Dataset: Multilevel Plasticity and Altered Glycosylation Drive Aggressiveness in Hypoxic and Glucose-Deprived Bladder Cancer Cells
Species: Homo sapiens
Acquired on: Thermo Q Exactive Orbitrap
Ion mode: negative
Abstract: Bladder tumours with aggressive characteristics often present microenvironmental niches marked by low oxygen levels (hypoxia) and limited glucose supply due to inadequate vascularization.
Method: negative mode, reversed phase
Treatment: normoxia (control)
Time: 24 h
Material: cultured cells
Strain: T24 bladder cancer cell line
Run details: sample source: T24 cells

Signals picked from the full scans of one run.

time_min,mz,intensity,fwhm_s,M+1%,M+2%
5.36,387.860,1.1e5,133,-,-
5.36,274.892,1.1e5,268,-,-
5.36,171.066,7.2e4,41,-,-
5.36,372.989,6.8e4,12,-,-
5.36,242.916,6.4e4,9,-,-
5.38,290.894,1.3e5,248,-,-
5.38,174.963,1.1e5,108,-,-
5.38,324.880,6.7e4,5,-,-
5.41,298.944,2.4e5,8,-,-
5.41,214.891,1.3e5,17,-,-
5.41,279.863,9.0e4,13,-,-
5.41,169.887,8.4e4,85,-,-
5.41,214.796,8.4e4,88,-,-
5.43,243.161,5.4e5,7,-,-
5.43,125.898,4.1e5,260,-,-
5.43,275.907,2.6e5,294,-,-
5.43,179.922,2.3e5,238,-,-
5.43,92.919,1.3e5,225,-,-
5.43,184.950,1.3e5,88,-,-
5.43,115.076,9.6e4,300,-,-
5.43,187.792,9.0e4,200,-,-
5.43,178.920,7.9e4,14,-,-
5.43,148.942,6.2e4,18,-,-
5.45,629.204,5.7e5,8,-,-
5.45,601.184,5.2e5,8,25,-
5.45,141.912,4.9e5,291,-,-
5.45,598.250,4.8e5,8,38,-
5.45,138.906,4.3e5,297,-,-
5.45,714.154,4.3e5,8,-,-
5.45,528.296,3.0e5,8,24,-
5.45,652.183,2.8e5,8,-,-
5.45,620.171,2.7e5,8,-,-
5.45,574.166,2.7e5,8,-,-
5.45,730.126,2.7e5,8,-,-
5.45,604.199,2.6e5,8,-,-
5.45,572.245,2.5e5,7,-,-
5.45,198.890,2.3e5,377,-,-
5.45,913.513,2.3e5,5,-,-
5.45,536.284,2.1e5,8,-,-
5.45,267.875,1.8e5,13,-,-
